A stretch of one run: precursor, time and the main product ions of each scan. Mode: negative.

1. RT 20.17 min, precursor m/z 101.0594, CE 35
{"ions": [[51.9093, 0.75], [52.9036, 0.78], [59.0123, 1.00], [75.9337, 0.77]]}

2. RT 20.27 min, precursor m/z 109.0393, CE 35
{"ions": [[50.9141, 0.05], [67.0174, 0.10], [67.0286, 0.11], [68.0127, 1.00], [68.9966, 0.05], [83.0234, 0.12], [83.0488, 0.10], [84.8724, 0.05]]}

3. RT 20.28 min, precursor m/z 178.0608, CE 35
{"ions": [[82.0392, 0.51], [95.0238, 0.54], [108.9322, 0.64], [109.0395, 0.88], [122.9657, 0.64], [156.9549, 1.00]]}

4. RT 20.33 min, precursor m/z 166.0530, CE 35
{"ions": [[68.9943, 0.01], [79.9558, 0.37], [80.9636, 0.03], [166.0528, 1.00]]}

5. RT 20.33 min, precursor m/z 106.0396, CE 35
{"ions": [[64.0178, 0.08], [65.0131, 0.19], [65.9971, 0.02], [79.0287, 0.01], [106.0396, 1.00]]}

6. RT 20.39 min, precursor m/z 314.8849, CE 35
{"ions": [[274.8918, 0.12], [296.8741, 1.00], [314.8844, 0.97]]}

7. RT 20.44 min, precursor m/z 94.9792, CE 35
{"ions": [[76.9685, 1.00], [94.9792, 0.41]]}

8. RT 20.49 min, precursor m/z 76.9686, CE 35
{"ions": [[58.9704, 0.03], [59.9658, 0.01], [59.9838, 0.02], [76.9685, 1.00]]}

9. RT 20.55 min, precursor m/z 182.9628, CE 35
{"ions": [[90.0044, 0.10], [112.9596, 1.00], [112.9837, 0.20], [144.8985, 0.12], [156.0551, 0.21]]}

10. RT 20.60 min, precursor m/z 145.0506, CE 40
{"ions": [[65.0130, 1.00], [65.9970, 0.39], [67.0287, 0.15], [68.0128, 0.16], [79.0285, 0.19], [82.0392, 0.28], [85.0279, 0.12], [87.0073, 0.23], [91.0287, 0.16], [92.0242, 0.22], [105.0443, 0.53], [106.0394, 0.78], [107.0236, 0.21], [118.0391, 0.18], [120.0189, 0.36], [120.0556, 0.27], [121.0393, 0.39], [143.0975, 0.12]]}

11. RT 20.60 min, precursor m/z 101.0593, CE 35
{"ions": [[56.9944, 0.05], [56.9967, 0.01], [58.0283, 0.01], [60.9916, 0.03], [73.0394, 0.01], [80.8788, 0.01], [101.0592, 1.00]]}

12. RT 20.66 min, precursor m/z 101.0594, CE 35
{"ions": [[51.5599, 0.47], [59.3534, 0.53], [69.0664, 0.48], [90.7089, 0.57], [91.1755, 1.00], [95.9891, 0.54]]}

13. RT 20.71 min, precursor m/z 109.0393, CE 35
{"ions": [[58.0286, 0.06], [65.9971, 0.08], [67.0287, 0.07], [68.0127, 1.00], [68.9966, 0.05], [69.0160, 0.05], [81.0331, 0.05], [83.0235, 0.06], [83.0486, 0.14]]}

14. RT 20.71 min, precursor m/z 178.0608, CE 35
{"ions": [[51.0567, 0.50], [95.0241, 0.74], [108.0549, 0.67], [108.9321, 0.70], [152.0453, 0.98], [161.0444, 1.00]]}

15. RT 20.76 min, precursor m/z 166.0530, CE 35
{"ions": [[68.9943, 0.01], [79.9558, 0.38], [80.9636, 0.03], [166.0529, 1.00]]}

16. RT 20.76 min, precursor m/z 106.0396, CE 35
{"ions": [[64.0178, 0.09], [65.0131, 0.21], [65.9971, 0.02], [79.0287, 0.01], [106.0396, 1.00]]}

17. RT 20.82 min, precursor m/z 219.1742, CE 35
{"ions": [[109.9401, 0.01], [186.9688, 0.01], [219.1742, 1.00]]}

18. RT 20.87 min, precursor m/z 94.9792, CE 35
{"ions": [[58.9705, 0.03], [76.9685, 1.00], [94.9792, 0.39]]}

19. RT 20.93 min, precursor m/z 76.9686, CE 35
{"ions": [[58.9705, 0.02], [59.9658, 0.01], [59.9838, 0.02], [76.9685, 1.00]]}

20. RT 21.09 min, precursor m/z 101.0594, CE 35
{"ions": [[52.9650, 0.47], [59.0124, 0.57], [74.6407, 0.59], [91.1749, 1.00]]}

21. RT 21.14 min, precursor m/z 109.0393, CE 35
{"ions": [[58.0283, 0.06], [65.9971, 0.07], [67.0173, 0.05], [67.0284, 0.13], [68.0127, 1.00], [68.9966, 0.06], [83.0122, 0.06], [83.0237, 0.09]]}

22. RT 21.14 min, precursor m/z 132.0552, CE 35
{"ions": [[65.0131, 1.00], [65.9970, 0.37], [67.0286, 0.18], [68.0124, 0.11], [71.0122, 0.12], [80.9637, 0.13], [81.0444, 0.14], [82.0394, 0.15], [91.0286, 0.95], [92.0128, 0.18], [92.0240, 0.26], [92.0320, 0.26], [105.0440, 0.14], [106.0286, 0.14], [106.0395, 0.69], [107.0235, 0.48], [115.0027, 0.22], [115.9190, 0.32]]}

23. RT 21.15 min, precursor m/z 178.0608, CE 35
{"ions": [[50.9818, 0.39], [68.0127, 0.42], [82.0394, 0.51], [83.0238, 0.64], [95.0237, 0.97], [96.0074, 0.55], [106.0397, 0.56], [109.0393, 1.00], [110.0342, 0.57], [122.0351, 0.55], [137.0459, 0.58], [152.0449, 0.63]]}

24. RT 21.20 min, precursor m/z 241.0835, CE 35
{"ions": [[55.0101, 0.97], [100.1329, 0.86], [158.0340, 1.00], [223.2569, 0.93]]}

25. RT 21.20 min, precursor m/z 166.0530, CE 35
{"ions": [[68.9943, 0.01], [79.9558, 0.38], [80.9636, 0.03], [166.0528, 1.00]]}

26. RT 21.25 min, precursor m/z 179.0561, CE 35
{"ions": [[63.2666, 0.83], [67.5297, 0.70], [93.0329, 0.86], [94.2733, 0.77], [104.0833, 0.81], [118.7905, 0.87], [137.0960, 0.95], [146.2592, 1.00], [146.7216, 0.84], [165.7296, 0.85], [172.7734, 0.79]]}

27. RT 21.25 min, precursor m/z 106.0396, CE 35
{"ions": [[64.0178, 0.10], [65.0131, 0.21], [65.9970, 0.02], [79.0286, 0.01], [106.0396, 1.00]]}

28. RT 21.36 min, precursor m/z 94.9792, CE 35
{"ions": [[58.9705, 0.03], [76.9685, 1.00], [94.9792, 0.42]]}

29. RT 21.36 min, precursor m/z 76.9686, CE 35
{"ions": [[58.9705, 0.02], [59.9659, 0.01], [59.9838, 0.03], [76.9685, 1.00]]}

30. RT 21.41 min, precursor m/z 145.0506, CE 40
{"ions": [[65.0130, 0.70], [65.9970, 0.50], [67.0284, 0.22], [68.0127, 0.27], [79.0286, 0.19], [81.0441, 0.16], [82.0396, 0.27], [85.0278, 0.18], [87.0072, 0.41], [91.0287, 0.29], [94.0280, 0.18], [105.0443, 0.65], [106.0393, 1.00], [107.0238, 0.26], [118.0393, 0.27], [120.0187, 0.22], [120.0550, 0.29], [121.0390, 0.56]]}

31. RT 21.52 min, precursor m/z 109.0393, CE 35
{"ions": [[58.0282, 0.08], [65.9970, 0.07], [67.0175, 0.06], [67.0287, 0.11], [68.0127, 1.00], [68.9965, 0.05], [70.0284, 0.05], [83.0236, 0.08], [83.0487, 0.07], [84.0077, 0.04]]}

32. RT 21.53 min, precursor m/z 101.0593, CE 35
{"ions": [[56.9943, 0.05], [57.0331, 0.01], [58.0284, 0.02], [60.9917, 0.05], [73.0394, 0.01], [101.0593, 1.00]]}

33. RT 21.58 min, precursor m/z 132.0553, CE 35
{"ions": [[64.0178, 0.14], [65.0130, 0.77], [65.9970, 0.24], [67.0286, 0.21], [68.0320, 0.11], [80.9637, 0.15], [81.0443, 0.11], [82.0395, 0.20], [91.0286, 1.00], [92.0126, 0.16], [92.0239, 0.28], [92.0320, 0.18], [105.0442, 0.18], [106.0284, 0.17], [106.0394, 0.76], [107.0237, 0.34], [115.0021, 0.10], [115.9191, 0.23]]}

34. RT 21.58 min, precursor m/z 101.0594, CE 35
{"ions": [[57.0331, 1.00], [59.0122, 0.82], [62.9769, 0.78], [85.9539, 0.89]]}

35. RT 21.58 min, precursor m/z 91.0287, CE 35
{"ions": [[50.0023, 0.01], [64.0179, 0.05], [65.0131, 0.09], [74.9893, 0.31], [75.9607, 0.04], [91.0287, 1.00]]}

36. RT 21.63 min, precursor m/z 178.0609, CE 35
{"ions": [[72.9264, 0.41], [82.0398, 0.76], [83.0236, 0.82], [84.1176, 0.44], [98.0226, 0.49], [109.0394, 1.00], [137.0338, 0.50], [137.9327, 0.42], [140.9771, 0.55], [142.9298, 0.39], [174.9576, 0.41]]}

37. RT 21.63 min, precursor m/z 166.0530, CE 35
{"ions": [[79.9558, 0.38], [80.9637, 0.03], [166.0529, 1.00]]}

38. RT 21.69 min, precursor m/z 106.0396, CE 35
{"ions": [[64.0178, 0.09], [65.0131, 0.21], [65.9970, 0.03], [79.0287, 0.02], [106.0396, 1.00]]}

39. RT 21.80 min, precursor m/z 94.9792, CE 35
{"ions": [[76.9685, 1.00], [94.9792, 0.41]]}

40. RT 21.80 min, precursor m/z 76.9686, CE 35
{"ions": [[58.9705, 0.03], [59.9659, 0.01], [59.9838, 0.03], [76.9685, 1.00]]}

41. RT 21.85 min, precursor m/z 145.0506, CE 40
{"ions": [[52.0158, 0.10], [65.0131, 0.86], [65.9970, 0.48], [67.0287, 0.35], [68.0127, 0.19], [79.0286, 0.13], [81.0444, 0.16], [82.0396, 0.20], [87.0075, 0.25], [91.0286, 0.20], [105.0442, 0.53], [106.0395, 1.00], [107.0234, 0.28], [118.0400, 0.16], [120.0186, 0.37], [120.0554, 0.53], [121.0391, 0.62], [130.0385, 0.11]]}

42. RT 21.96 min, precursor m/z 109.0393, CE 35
{"ions": [[65.0132, 0.03], [65.9970, 0.07], [67.0177, 0.05], [67.0287, 0.09], [68.0127, 1.00], [68.9967, 0.05], [70.0283, 0.05], [83.0124, 0.03], [83.0236, 0.06], [83.0491, 0.03], [84.0076, 0.05], [85.0501, 0.03], [100.9285, 0.03], [102.1356, 0.03], [106.8595, 0.03]]}

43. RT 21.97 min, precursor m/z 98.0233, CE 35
{"ions": [[66.0083, 0.01], [68.0125, 0.01], [68.9942, 0.02], [70.0284, 0.03], [80.0238, 0.01], [98.0232, 1.00]]}

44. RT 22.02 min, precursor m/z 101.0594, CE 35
{"ions": [[56.9944, 0.07], [57.0333, 0.01], [60.9916, 0.04], [73.0393, 0.02], [90.9067, 0.01], [101.0593, 1.00]]}

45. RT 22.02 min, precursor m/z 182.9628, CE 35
{"ions": [[112.9596, 1.00], [112.9845, 0.13], [138.9778, 0.09], [139.1103, 0.10], [141.9551, 0.11], [143.0468, 0.10]]}

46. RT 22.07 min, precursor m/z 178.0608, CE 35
{"ions": [[56.9942, 0.55], [65.9969, 0.71], [82.0394, 0.96], [87.0074, 0.65], [94.9910, 0.58], [109.0391, 1.00], [125.0332, 0.72], [137.0453, 0.62], [140.9770, 0.55]]}

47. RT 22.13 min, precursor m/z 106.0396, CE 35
{"ions": [[64.0178, 0.09], [65.0131, 0.20], [65.9971, 0.03], [79.0288, 0.02], [106.0396, 1.00]]}

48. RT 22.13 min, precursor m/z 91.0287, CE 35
{"ions": [[50.0021, 0.01], [59.9657, 0.01], [64.0179, 0.04], [65.0131, 0.10], [74.9893, 0.30], [75.9607, 0.04], [91.0287, 1.00]]}

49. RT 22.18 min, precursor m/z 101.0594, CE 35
{"ions": [[51.7641, 0.52], [59.0122, 1.00], [59.7615, 0.52], [62.9551, 0.46], [75.7359, 0.46], [89.6339, 0.55], [95.8322, 0.63]]}

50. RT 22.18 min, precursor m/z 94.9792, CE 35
{"ions": [[58.9704, 0.03], [76.9685, 1.00], [94.9792, 0.41]]}

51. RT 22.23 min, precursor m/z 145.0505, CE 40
{"ions": [[61.9868, 0.13], [65.0131, 0.77], [65.9970, 0.31], [67.0287, 0.18], [68.0127, 0.15], [79.0285, 0.15], [81.0440, 0.12], [82.0394, 0.22], [87.0073, 0.13], [91.0287, 0.24], [92.0243, 0.15], [105.0442, 0.56], [106.0395, 1.00], [107.0236, 0.20], [118.0392, 0.23], [120.0189, 0.39], [120.0552, 0.37], [121.0390, 0.46]]}

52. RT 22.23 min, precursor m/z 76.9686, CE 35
{"ions": [[58.9705, 0.02], [59.9658, 0.01], [59.9838, 0.04], [76.9685, 1.00]]}

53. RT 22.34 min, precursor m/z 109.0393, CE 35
{"ions": [[58.0284, 0.04], [65.9971, 0.05], [67.0177, 0.04], [67.0286, 0.07], [68.0127, 1.00], [68.9967, 0.03], [70.0283, 0.04], [81.9928, 0.03], [83.0235, 0.10]]}

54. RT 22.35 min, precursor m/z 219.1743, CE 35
{"ions": [[62.9125, 0.01], [219.1743, 1.00]]}

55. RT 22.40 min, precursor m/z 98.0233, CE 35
{"ions": [[66.0083, 0.01], [67.0209, 0.01], [68.0126, 0.01], [68.0238, 0.01], [68.9941, 0.02], [70.0283, 0.03], [71.9492, 0.01], [73.9167, 0.01], [80.0126, 0.01], [80.0237, 0.02], [98.0233, 1.00]]}

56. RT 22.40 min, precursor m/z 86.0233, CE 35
{"ions": [[54.0455, 0.03], [57.9920, 0.03], [68.0127, 0.06], [86.0233, 1.00]]}

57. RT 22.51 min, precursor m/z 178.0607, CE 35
{"ions": [[52.0355, 0.25], [62.9015, 0.29], [65.9970, 0.39], [82.0397, 0.55], [89.0489, 0.33], [92.1219, 0.41], [95.0239, 0.37], [109.0390, 0.97], [110.0346, 0.44], [136.0500, 1.00], [137.0341, 0.49], [152.0454, 0.53]]}

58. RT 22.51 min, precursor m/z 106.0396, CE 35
{"ions": [[64.0178, 0.09], [65.0130, 0.21], [65.9971, 0.03], [79.0285, 0.02], [106.0395, 1.00]]}

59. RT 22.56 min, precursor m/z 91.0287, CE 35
{"ions": [[50.0022, 0.02], [64.0178, 0.04], [65.0130, 0.12], [74.9893, 0.29], [75.9608, 0.03], [91.0286, 1.00]]}

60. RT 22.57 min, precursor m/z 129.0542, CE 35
{"ions": [[57.0332, 0.06], [58.9924, 1.00], [65.0130, 0.28], [68.9942, 0.83], [72.9509, 0.06], [83.0486, 0.07], [85.0279, 0.16], [85.0644, 0.12], [86.0231, 0.09], [89.0130, 0.14], [105.8706, 0.07], [111.0436, 0.09], [129.0541, 0.32]]}

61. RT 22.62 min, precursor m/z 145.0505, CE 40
{"ions": [[65.0129, 0.76], [65.9971, 0.41], [67.0286, 0.18], [68.0125, 0.18], [79.0287, 0.13], [81.0443, 0.19], [82.0394, 0.23], [87.0071, 0.16], [91.0287, 0.25], [92.0243, 0.13], [105.0444, 0.62], [106.0396, 1.00], [107.0236, 0.13], [118.0401, 0.13], [120.0189, 0.30], [120.0443, 0.16], [120.0553, 0.31], [121.0392, 0.50]]}

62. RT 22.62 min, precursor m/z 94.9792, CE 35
{"ions": [[76.9685, 1.00], [94.9792, 0.41]]}

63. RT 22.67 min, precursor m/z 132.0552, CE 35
{"ions": [[64.0177, 0.15], [65.0131, 0.84], [65.9971, 0.37], [67.0286, 0.11], [68.0126, 0.08], [68.0237, 0.12], [82.0395, 0.20], [90.0084, 0.09], [91.0287, 1.00], [92.0128, 0.23], [92.0241, 0.27], [92.0317, 0.17], [105.0441, 0.14], [106.0281, 0.14], [106.0396, 0.81], [106.0466, 0.12], [107.0235, 0.51], [115.9191, 0.17]]}

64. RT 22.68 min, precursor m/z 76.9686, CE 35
{"ions": [[58.9704, 0.02], [59.9657, 0.01], [59.9838, 0.04], [76.9685, 1.00]]}

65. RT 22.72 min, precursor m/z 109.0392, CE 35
{"ions": [[58.0283, 0.04], [65.0129, 0.04], [65.9970, 0.06], [67.0174, 0.03], [67.0285, 0.07], [68.0127, 1.00], [83.0236, 0.07], [83.0486, 0.03], [84.0439, 0.04]]}

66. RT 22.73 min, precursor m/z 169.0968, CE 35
{"ions": [[71.0124, 0.09], [89.0136, 0.02], [97.0391, 0.02], [98.0230, 0.04], [125.0592, 0.03], [125.0959, 0.07], [142.0397, 0.05], [150.9693, 0.09], [169.0970, 1.00]]}

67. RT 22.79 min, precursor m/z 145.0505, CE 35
{"ions": [[56.9942, 0.11], [65.0130, 0.26], [65.9971, 0.42], [77.0131, 0.11], [79.0289, 0.08], [80.1082, 0.07], [81.0444, 0.18], [91.0691, 0.08], [103.0161, 0.12], [105.0442, 0.37], [116.0235, 0.09], [117.9902, 0.08], [118.0399, 0.13], [119.0238, 1.00], [119.0428, 0.24], [120.0193, 0.10], [121.0170, 0.09]]}

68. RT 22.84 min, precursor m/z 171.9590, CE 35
{"ions": [[65.0131, 0.05], [65.9946, 0.25], [76.9685, 0.04], [96.9585, 0.03], [106.0392, 0.03], [130.0393, 0.06], [131.0352, 0.03], [145.0397, 0.06], [145.0505, 0.06], [154.9459, 1.00], [154.9584, 0.29]]}

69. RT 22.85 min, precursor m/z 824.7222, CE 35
{"ions": [[59.9839, 0.08], [188.9379, 0.44], [206.9489, 0.31], [294.9007, 0.08], [312.9144, 0.08], [322.3027, 0.06], [400.8664, 0.28], [506.8291, 0.33], [612.7933, 1.00], [718.7587, 0.17]]}

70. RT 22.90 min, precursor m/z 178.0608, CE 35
{"ions": [[56.9942, 0.62], [65.9971, 0.33], [76.9755, 0.38], [82.0396, 0.74], [83.0237, 0.58], [95.0239, 0.65], [109.0390, 0.43], [110.0346, 1.00], [118.0398, 0.41], [122.0348, 0.58], [122.9661, 0.80], [136.0512, 0.46], [137.0339, 0.52], [140.9773, 0.48]]}

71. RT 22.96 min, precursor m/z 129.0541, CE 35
{"ions": [[58.9924, 0.98], [65.0131, 0.47], [68.9942, 1.00], [76.0228, 0.07], [83.0487, 0.08], [85.0278, 0.12], [85.0644, 0.08], [89.0130, 0.14], [89.8922, 0.06], [103.0285, 0.07], [111.0437, 0.14], [129.0543, 0.32]]}

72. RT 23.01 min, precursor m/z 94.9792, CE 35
{"ions": [[76.9685, 1.00], [94.9791, 0.25]]}

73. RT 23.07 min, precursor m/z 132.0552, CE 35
{"ions": [[65.0130, 0.20], [68.0119, 0.07], [80.9636, 0.06], [82.0396, 0.05], [91.0284, 0.11], [92.0239, 0.09], [106.0396, 0.18], [107.0235, 0.12], [115.9192, 1.00], [116.9193, 0.10]]}

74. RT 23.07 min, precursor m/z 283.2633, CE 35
{"ions": [[274.9362, 0.01], [283.2631, 1.00]]}

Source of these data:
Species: Mus musculus
Instrument: Thermo Q Exactive Orbitrap
Preparation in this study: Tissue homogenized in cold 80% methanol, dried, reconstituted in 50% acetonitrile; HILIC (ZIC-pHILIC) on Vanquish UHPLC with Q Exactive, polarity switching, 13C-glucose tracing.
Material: placenta
Genotype: Akita (diabetic dam)
Method: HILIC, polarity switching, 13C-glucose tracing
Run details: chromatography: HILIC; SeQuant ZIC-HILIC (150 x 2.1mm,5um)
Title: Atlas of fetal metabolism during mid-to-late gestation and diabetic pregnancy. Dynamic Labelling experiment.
